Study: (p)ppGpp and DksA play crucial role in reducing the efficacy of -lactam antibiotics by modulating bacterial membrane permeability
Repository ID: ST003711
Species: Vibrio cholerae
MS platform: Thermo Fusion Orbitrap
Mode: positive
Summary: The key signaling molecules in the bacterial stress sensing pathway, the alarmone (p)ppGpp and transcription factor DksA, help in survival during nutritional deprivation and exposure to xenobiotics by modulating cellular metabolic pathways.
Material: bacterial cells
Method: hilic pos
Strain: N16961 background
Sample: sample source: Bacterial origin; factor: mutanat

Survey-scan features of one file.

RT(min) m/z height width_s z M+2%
2.34 221.1698 5.2e4 14 2 -
2.34 723.5319 3.1e4 67 - -
2.34 441.3324 2.7e4 14 1 -
2.34 979.0814 2.7e4 49 - -
2.34 394.0489 2.6e4 49 - -
2.34 884.5382 2.5e4 67 - -
2.34 875.5715 2.2e4 47 - -
2.34 871.5765 1.8e4 44 - -
2.34 555.5543 1.8e4 44 1 -
2.34 313.5457 1.7e4 44 - -
2.34 477.3092 9.8e3 11 - -
2.34 567.5178 9.7e3 49 - -
2.34 985.0730 9.1e3 43 - -
2.34 482.0217 9.0e3 46 - -
2.34 719.5385 7.1e3 56 - -
2.34 981.5782 6.3e3 35 - -
2.34 564.0226 4.9e3 14 - -
2.37 363.5534 3.1e4 44 - -
2.37 883.5401 2.5e4 67 - -
2.37 554.5556 2.5e4 45 - -
2.37 885.5367 2.4e4 63 1 49
2.37 524.5602 1.7e4 35 - -
2.37 601.0692 1.6e4 58 - -
2.37 616.5275 1.2e4 61 - -
2.37 422.5478 1.1e4 47 - -
2.37 880.5444 9.4e3 63 - -
2.37 431.0157 9.4e3 46 - -
2.37 613.0519 8.7e3 40 - -
2.37 396.0455 7.9e3 35 - -
2.37 517.9895 7.4e3 65 - -
2.37 686.5649 7.1e3 32 - -
2.37 712.8302 6.5e3 38 - -
2.37 338.5489 6.0e3 21 - -
2.37 725.0301 5.4e3 58 - -
2.37 245.1860 5.3e3 16 - -
2.37 473.0539 5.3e3 23 - -
2.37 419.0523 4.6e3 18 - -
2.37 170.0964 4.2e3 18 - -
2.40 563.5236 4.8e4 67 - -
2.40 557.0528 4.5e4 47 - -
2.40 470.5585 3.8e4 44 - -
2.40 565.5207 2.7e4 65 - -
2.40 714.5635 2.6e4 47 - -
2.40 525.5590 2.1e4 37 - -
2.40 416.5566 2.1e4 45 - -
2.40 527.5560 1.3e4 26 - -
2.40 739.5690 9.6e3 54 - -
2.40 605.5624 9.0e3 45 - -
2.40 314.5443 8.9e3 24 - -
2.40 346.0385 8.8e3 33 - -
2.40 375.0168 7.1e3 58 - -
2.40 481.0232 6.4e3 39 - -
2.40 507.0456 6.0e3 49 - -
2.40 955.5779 5.9e3 28 - -
2.40 251.0674 5.9e3 47 - -
2.40 710.8347 5.4e3 24 - -
2.40 879.5445 5.3e3 14 - -
2.40 345.0028 4.5e3 59 - -
2.43 656.0698 6.1e4 56 - -
2.43 337.0516 3.4e4 47 - -
2.43 246.2064 3.2e4 14 - -
2.43 390.0550 2.2e4 45 - -
2.43 218.1751 1.3e4 19 - -
2.43 927.0779 1.1e4 37 - -
2.43 579.5606 1.1e4 35 - -
2.43 877.5689 1.1e4 42 1 -
2.43 929.0742 1.1e4 14 - -
2.43 820.0719 1.1e4 34 - -
2.43 727.5258 1.0e4 55 1 -
2.43 710.5705 1.0e4 29 - -
2.43 607.5594 7.9e3 45 - -
2.43 614.5299 7.5e3 56 - -
2.43 952.5789 7.0e3 24 - -
2.43 170.0924 6.6e3 12 - -
2.43 724.0480 5.1e3 24 - -
2.46 305.9764 2.2e4 70 - -
2.46 288.0411 1.1e4 40 - -
2.46 198.0642 1.1e4 42 - -
2.46 348.5151 9.6e3 35 - -
2.46 105.0902 9.1e3 53 - -
2.46 523.5617 8.9e3 47 - -
2.46 925.0804 8.0e3 53 1 -
2.46 252.9732 5.7e3 61 - -
2.46 128.0707 5.4e3 42 - -
2.46 158.0964 4.6e3 22 - -
2.49 88.0637 5.3e4 52 - -
2.49 548.0661 2.5e4 51 - -
2.49 879.0660 2.2e4 33 - -
2.49 102.1278 1.8e4 75 - -
2.49 666.0544 1.7e4 54 - -
2.49 369.5448 6.8e3 33 - -
2.49 143.0639 5.2e3 23 - -
2.49 714.8278 4.9e3 16 - -
2.52 725.0497 1.7e4 47 - -
2.52 792.5721 1.0e4 19 - -
2.52 528.5543 7.5e3 54 - -
2.52 986.0707 6.8e3 10 - -
2.52 608.5580 6.5e3 37 - -
2.55 870.0797 5.9e4 45 - -
2.55 708.0731 3.4e4 52 - -
